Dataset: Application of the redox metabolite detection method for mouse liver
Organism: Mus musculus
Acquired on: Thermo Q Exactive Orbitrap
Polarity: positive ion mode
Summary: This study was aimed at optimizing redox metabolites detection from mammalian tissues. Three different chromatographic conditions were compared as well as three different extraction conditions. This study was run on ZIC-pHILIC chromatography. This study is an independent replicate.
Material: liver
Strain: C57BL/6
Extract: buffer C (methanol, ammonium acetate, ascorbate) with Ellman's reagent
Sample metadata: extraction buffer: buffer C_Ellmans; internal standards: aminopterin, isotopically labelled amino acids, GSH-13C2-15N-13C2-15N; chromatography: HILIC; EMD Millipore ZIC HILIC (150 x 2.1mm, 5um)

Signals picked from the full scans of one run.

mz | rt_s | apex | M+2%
341.003 | 725 | 3.6e4 | -
240.142 | 725 | 3.3e4 | -
346.052 | 725 | 3.1e4 | -
236.113 | 725 | 2.7e4 | -
168.138 | 725 | 2.7e4 | -
185.092 | 725 | 2.6e4 | -
382.956 | 725 | 2.5e4 | -
137.046 | 725 | 2.2e4 | -
245.961 | 728 | 6.6e4 | -
458.922 | 728 | 6.5e4 | -
384.967 | 728 | 3.0e4 | -
321.997 | 728 | 2.7e4 | -
485.970 | 728 | 2.5e4 | -
441.901 | 728 | 2.5e4 | -
499.951 | 730 | 2.4e5 | -
304.023 | 730 | 9.1e4 | -
663.922 | 730 | 5.8e4 | -
376.951 | 730 | 5.8e4 | -
203.053 | 730 | 5.1e4 | -
442.959 | 730 | 4.6e4 | -
338.012 | 730 | 4.3e4 | -
535.265 | 730 | 3.8e4 | -
362.985 | 730 | 3.2e4 | -
417.978 | 730 | 2.7e4 | -
217.107 | 730 | 2.5e4 | -
280.105 | 730 | 2.3e4 | -
708.487 | 730 | 2.3e4 | -
234.077 | 732 | 2.4e5 | -
284.991 | 732 | 2.3e5 | -
483.973 | 732 | 1.5e5 | -
259.939 | 732 | 1.4e5 | -
679.899 | 732 | 1.3e5 | -
345.050 | 732 | 1.2e5 | -
640.045 | 732 | 7.5e4 | -
477.968 | 732 | 6.5e4 | -
578.883 | 732 | 5.8e4 | -
361.028 | 732 | 5.5e4 | -
322.992 | 732 | 5.4e4 | -
226.180 | 732 | 5.3e4 | -
309.165 | 732 | 4.4e4 | -
900.874 | 732 | 3.2e4 | -
332.999 | 732 | 2.5e4 | -
226.098 | 732 | 2.4e4 | -
157.134 | 732 | 2.3e4 | -
662.026 | 732 | 2.2e4 | -
464.081 | 734 | 2.0e5 | -
296.985 | 734 | 1.5e5 | -
606.084 | 734 | 1.1e5 | -
278.974 | 734 | 1.1e5 | -
322.034 | 734 | 8.1e4 | -
476.935 | 734 | 7.7e4 | -
685.916 | 734 | 6.0e4 | -
188.116 | 734 | 5.2e4 | -
628.067 | 734 | 4.7e4 | -
557.246 | 734 | 2.6e4 | -
758.219 | 734 | 2.5e4 | -
562.904 | 734 | 2.3e4 | -
417.238 | 734 | 2.2e4 | -
414.006 | 736 | 1.2e5 | -
375.224 | 736 | 6.8e4 | -
486.063 | 736 | 6.6e4 | -
304.300 | 736 | 2.8e4 | -
198.113 | 736 | 2.7e4 | -
178.123 | 736 | 2.7e4 | -
250.051 | 738 | 7.2e4 | -
327.253 | 738 | 3.8e4 | -
225.196 | 738 | 3.1e4 | -
147.113 | 738 | 3.0e4 | -
102.091 | 738 | 3.0e4 | -
148.025 | 738 | 2.7e4 | -
206.067 | 738 | 2.6e4 | -
302.989 | 741 | 6.2e4 | -
380.241 | 741 | 5.0e4 | -
498.917 | 741 | 4.4e4 | -
350.326 | 741 | 3.5e4 | -
150.027 | 741 | 3.2e4 | -
318.967 | 743 | 1.2e5 | -
261.121 | 743 | 5.3e4 | -
295.951 | 743 | 4.0e4 | -
316.188 | 743 | 3.7e4 | -
232.170 | 743 | 3.2e4 | -
301.955 | 743 | 3.2e4 | -
251.047 | 743 | 3.1e4 | -
277.940 | 743 | 2.8e4 | -
488.301 | 743 | 2.6e4 | -
464.144 | 743 | 2.4e4 | -
247.166 | 743 | 2.3e4 | -
283.957 | 745 | 1.4e5 | -
139.050 | 745 | 6.8e4 | -
384.939 | 745 | 5.5e4 | -
448.290 | 745 | 3.7e4 | -
188.176 | 745 | 3.6e4 | -
493.350 | 745 | 3.4e4 | -
372.066 | 745 | 3.2e4 | -
116.107 | 745 | 3.1e4 | -
214.180 | 745 | 2.9e4 | -
343.912 | 745 | 2.7e4 | -
289.273 | 745 | 2.2e4 | -
627.200 | 747 | 4.0e4 | -
383.905 | 747 | 3.9e4 | -
138.091 | 747 | 3.6e4 | -
252.123 | 747 | 3.0e4 | -
115.112 | 747 | 2.9e4 | -
74.060 | 747 | 2.6e4 | -
186.185 | 747 | 2.4e4 | -
169.086 | 747 | 2.2e4 | -
178.123 | 747 | 2.2e4 | -
621.442 | 749 | 4.8e4 | -
349.929 | 749 | 3.5e4 | -
512.416 | 749 | 2.7e4 | -
280.105 | 749 | 2.5e4 | -
234.149 | 749 | 2.3e4 | -
535.265 | 752 | 3.1e4 | -
828.088 | 752 | 3.0e4 | -
179.064 | 752 | 3.0e4 | -
332.005 | 752 | 2.9e4 | -
262.907 | 752 | 2.8e4 | -
362.211 | 752 | 2.8e4 | -
521.381 | 752 | 2.7e4 | -
408.272 | 754 | 3.4e4 | -
214.180 | 754 | 3.3e4 | -
240.142 | 754 | 2.8e4 | -
277.180 | 754 | 2.8e4 | -
127.075 | 754 | 2.7e4 | -
125.096 | 754 | 2.5e4 | -
557.246 | 754 | 2.4e4 | -
260.880 | 754 | 2.4e4 | -
117.139 | 754 | 2.3e4 | -
100.024 | 754 | 2.2e4 | -
164.128 | 756 | 4.6e4 | -
526.431 | 756 | 4.0e4 | -
709.790 | 756 | 3.8e4 | -
287.221 | 756 | 3.5e4 | -
468.389 | 756 | 3.4e4 | -
297.960 | 756 | 3.4e4 | -
139.075 | 756 | 2.4e4 | -
206.067 | 756 | 2.2e4 | -
139.018 | 758 | 1.7e5 | -
217.950 | 758 | 6.1e4 | -
98.984 | 758 | 5.1e4 | -
125.038 | 758 | 3.1e4 | -
424.363 | 758 | 3.0e4 | -
117.102 | 758 | 3.0e4 | -
380.337 | 758 | 2.5e4 | -
72.081 | 758 | 2.4e4 | -
212.986 | 758 | 2.4e4 | -
148.061 | 758 | 2.3e4 | -
123.040 | 760 | 1.6e5 | -
164.930 | 760 | 1.4e5 | -
322.295 | 760 | 3.4e4 | -
444.332 | 760 | 3.4e4 | -
394.352 | 760 | 3.2e4 | -
229.235 | 760 | 3.0e4 | -
185.117 | 760 | 3.0e4 | -
166.098 | 760 | 2.8e4 | -
203.007 | 760 | 2.7e4 | -
164.921 | 760 | 2.5e4 | -
449.366 | 760 | 2.5e4 | -
220.178 | 760 | 2.5e4 | -
157.122 | 760 | 2.5e4 | -
173.154 | 760 | 2.3e4 | -
218.984 | 763 | 4.9e4 | -
239.932 | 763 | 4.9e4 | -
415.042 | 763 | 4.2e4 | -
266.966 | 763 | 4.0e4 | -
148.025 | 763 | 3.7e4 | -
180.045 | 763 | 3.5e4 | -
358.980 | 763 | 3.0e4 | -
211.169 | 763 | 2.5e4 | -
166.108 | 763 | 2.5e4 | -
123.081 | 763 | 2.1e4 | -
296.926 | 765 | 2.9e4 | -
343.074 | 765 | 2.4e4 | -
708.487 | 765 | 2.2e4 | -
304.300 | 767 | 2.9e4 | -
612.182 | 767 | 2.7e4 | -
828.255 | 767 | 2.6e4 | -
198.906 | 767 | 2.3e4 | -
342.139 | 769 | 2.2e5 | -
204.123 | 769 | 1.2e5 | -
221.111 | 769 | 9.6e4 | -
162.113 | 769 | 9.2e4 | -
158.118 | 769 | 3.3e4 | -
232.170 | 769 | 3.2e4 | -
312.167 | 769 | 2.9e4 | -
183.102 | 769 | 2.6e4 | -
242.914 | 771 | 2.4e4 | -
332.999 | 771 | 2.3e4 | -
115.123 | 771 | 2.2e4 | -
139.018 | 773 | 1.8e5 | -
252.063 | 773 | 3.9e4 | -
253.097 | 773 | 3.6e4 | -
211.037 | 773 | 3.0e4 | -
226.159 | 773 | 2.8e4 | -
195.059 | 773 | 2.7e4 | -
179.064 | 773 | 2.6e4 | -
125.096 | 773 | 2.3e4 | -
445.120 | 773 | 2.2e4 | -
131.086 | 773 | 2.2e4 | -
177.061 | 776 | 1.5e5 | -
155.079 | 776 | 7.6e4 | -
70.065 | 776 | 7.3e4 | -
217.054 | 776 | 6.7e4 | -
132.102 | 776 | 5.5e4 | -
173.165 | 778 | 3.6e4 | -
128.071 | 778 | 3.3e4 | -
237.170 | 778 | 3.0e4 | -
157.134 | 778 | 2.7e4 | -
317.000 | 778 | 2.5e4 | -
226.904 | 778 | 2.4e4 | -
141.066 | 778 | 2.3e4 | -
535.265 | 778 | 2.3e4 | -
238.180 | 780 | 2.9e4 | -
226.097 | 780 | 2.3e4 | -
482.405 | 782 | 4.1e4 | -
274.994 | 782 | 3.2e4 | -
570.457 | 782 | 3.2e4 | -
190.050 | 782 | 3.1e4 | -
327.078 | 782 | 3.1e4 | -
449.366 | 782 | 3.0e4 | -
252.123 | 782 | 2.9e4 | -
168.138 | 782 | 2.8e4 | -
220.133 | 782 | 2.4e4 | -
115.075 | 782 | 2.2e4 | -
621.439 | 784 | 3.1e4 | -
327.253 | 784 | 2.6e4 | -
142.086 | 784 | 2.5e4 | -
685.202 | 784 | 2.4e4 | -
351.937 | 787 | 3.0e4 | -
203.223 | 787 | 2.6e4 | -
260.880 | 787 | 2.4e4 | -
369.249 | 789 | 4.7e4 | -
121.040 | 789 | 4.4e4 | -
123.117 | 789 | 3.2e4 | -
374.063 | 789 | 2.8e4 | -
465.377 | 791 | 3.3e4 | -
521.381 | 791 | 3.3e4 | -
358.980 | 791 | 2.9e4 | -
424.363 | 791 | 2.8e4 | -
512.415 | 791 | 2.6e4 | -
244.191 | 791 | 2.5e4 | -
127.112 | 791 | 2.5e4 | -
147.077 | 791 | 2.5e4 | -
127.075 | 791 | 2.5e4 | -
203.956 | 793 | 5.7e4 | -
186.185 | 793 | 2.9e4 | -
226.905 | 793 | 2.7e4 | -
125.038 | 793 | 2.6e4 | -
493.350 | 793 | 2.5e4 | -
198.906 | 793 | 2.4e4 | -
157.029 | 793 | 2.4e4 | -
399.144 | 793 | 2.2e4 | -
124.041 | 793 | 2.2e4 | -
164.067 | 795 | 1.1e5 | -
394.352 | 795 | 3.6e4 | -
260.912 | 795 | 2.8e4 | -
185.117 | 795 | 2.6e4 | -
437.345 | 795 | 2.5e4 | -
261.121 | 795 | 2.3e4 | -
171.959 | 795 | 2.2e4 | -
211.169 | 795 | 2.2e4 | -
139.018 | 798 | 1.8e5 | -
197.009 | 798 | 3.2e4 | -
181.122 | 798 | 2.4e4 | -
122.006 | 800 | 4.4e4 | -
189.135 | 802 | 9.1e4 | -
144.102 | 802 | 8.5e4 | -
444.332 | 802 | 3.5e4 | -
179.128 | 802 | 3.4e4 | -
115.112 | 802 | 3.0e4 | -
157.134 | 802 | 2.8e4 | -
158.118 | 802 | 2.4e4 | -
357.249 | 804 | 1.3e5 | -
186.912 | 804 | 4.8e4 | -
415.211 | 804 | 3.3e4 | -
204.123 | 804 | 3.2e4 | -
198.113 | 804 | 2.7e4 | -
130.933 | 806 | 4.3e4 | -
169.122 | 806 | 3.5e4 | -
287.221 | 806 | 2.7e4 | -
758.220 | 806 | 2.6e4 | -
178.131 | 806 | 2.4e4 | -
174.992 | 809 | 3.1e4 | -
521.381 | 809 | 2.7e4 | -
188.129 | 809 | 2.4e4 | -
195.974 | 809 | 2.2e4 | -
122.097 | 809 | 2.2e4 | -
408.273 | 811 | 3.2e4 | -
362.211 | 811 | 2.4e4 | -
217.107 | 811 | 2.3e4 | -
187.133 | 811 | 2.3e4 | -
170.118 | 813 | 2.9e4 | -
550.217 | 813 | 2.3e4 | -
137.984 | 815 | 4.9e4 | -
154.086 | 815 | 3.3e4 | -
304.937 | 815 | 2.9e4 | -
244.933 | 815 | 2.6e4 | -
153.128 | 815 | 2.3e4 | -
139.018 | 817 | 1.8e5 | -
316.188 | 817 | 5.0e4 | -
121.040 | 817 | 4.0e4 | -
180.045 | 817 | 3.5e4 | -
162.113 | 817 | 3.1e4 | -
236.113 | 817 | 2.6e4 | -
147.077 | 817 | 2.2e4 | -
325.160 | 819 | 5.3e4 | -
238.898 | 819 | 4.3e4 | -
403.305 | 819 | 4.2e4 | -
140.959 | 819 | 3.1e4 | -
350.326 | 819 | 2.8e4 | -
178.123 | 819 | 2.3e4 | -
97.991 | 822 | 1.9e5 | -
141.051 | 822 | 7.1e4 | -
120.972 | 822 | 5.1e4 | -
274.910 | 822 | 3.6e4 | -
226.936 | 822 | 3.2e4 | -
280.162 | 822 | 2.7e4 | -
127.075 | 822 | 2.6e4 | -
225.196 | 822 | 2.2e4 | -
162.929 | 824 | 1.1e5 | -
157.170 | 824 | 6.9e4 | -
218.895 | 824 | 3.7e4 | -
512.415 | 824 | 2.4e4 | -
211.952 | 824 | 2.2e4 | -
139.018 | 826 | 1.5e5 | -
280.105 | 826 | 3.5e4 | -
526.431 | 826 | 3.3e4 | -
169.086 | 826 | 2.9e4 | -
327.253 | 826 | 2.7e4 | -
204.123 | 826 | 2.5e4 | -
380.336 | 826 | 2.3e4 | -
251.070 | 826 | 2.2e4 | -
347.142 | 826 | 2.2e4 | -
493.350 | 828 | 2.8e4 | -
464.144 | 828 | 2.4e4 | -
332.999 | 828 | 2.4e4 | -
322.295 | 830 | 3.3e4 | -
120.044 | 830 | 2.6e4 | -
125.038 | 830 | 2.4e4 | -
106.086 | 830 | 2.4e4 | -
142.086 | 830 | 2.2e4 | -
188.129 | 830 | 2.2e4 | -
160.076 | 833 | 1.9e5 | -
416.373 | 833 | 3.7e4 | -
115.112 | 833 | 3.7e4 | -
172.097 | 833 | 3.2e4 | -
357.283 | 833 | 3.0e4 | -
355.154 | 833 | 2.6e4 | -
535.265 | 833 | 2.5e4 | -
457.158 | 833 | 2.5e4 | -
128.071 | 835 | 2.6e4 | -
468.389 | 835 | 2.5e4 | -
98.984 | 837 | 4.1e4 | -
240.142 | 837 | 3.4e4 | -
125.038 | 837 | 2.7e4 | -
278.269 | 841 | 2.3e4 | -
177.102 | 843 | 6.0e4 | -
148.061 | 843 | 4.3e4 | -
714.892 | 843 | 3.8e4 | -
363.046 | 843 | 2.7e4 | -
327.253 | 843 | 2.7e4 | -
424.363 | 843 | 2.6e4 | -
111.055 | 843 | 2.4e4 | -
183.138 | 843 | 2.3e4 | -
204.123 | 844 | 1.5e5 | -
139.018 | 844 | 1.4e5 | -
162.113 | 844 | 1.3e5 | -
130.050 | 844 | 1.1e5 | -
208.118 | 844 | 1.1e5 | -
147.077 | 844 | 9.1e4 | -
148.110 | 844 | 4.9e4 | -
185.092 | 844 | 3.1e4 | -
244.097 | 844 | 3.0e4 | -
147.119 | 844 | 3.0e4 | -
250.051 | 844 | 2.8e4 | -
192.080 | 844 | 2.5e4 | -
779.517 | 844 | 2.5e4 | -
355.154 | 844 | 2.4e4 | -
191.128 | 844 | 2.3e4 | -
156.102 | 844 | 2.2e4 | -
266.079 | 846 | 9.0e4 | -
714.808 | 846 | 4.7e4 | -
191.103 | 846 | 4.6e4 | -
291.024 | 846 | 3.8e4 | -
337.033 | 846 | 3.5e4 | -
331.165 | 846 | 2.3e4 | -
129.102 | 847 | 1.3e5 | -
225.052 | 847 | 7.5e4 | -
251.135 | 847 | 4.1e4 | -
249.067 | 847 | 4.0e4 | -
280.105 | 847 | 3.0e4 | -
280.162 | 847 | 2.8e4 | -
285.069 | 847 | 2.7e4 | -
244.191 | 847 | 2.4e4 | -
468.389 | 847 | 2.3e4 | -
353.147 | 847 | 2.3e4 | -
166.098 | 847 | 2.2e4 | -
155.127 | 849 | 1.5e5 | -
231.069 | 849 | 1.3e5 | -
84.081 | 849 | 1.2e5 | -
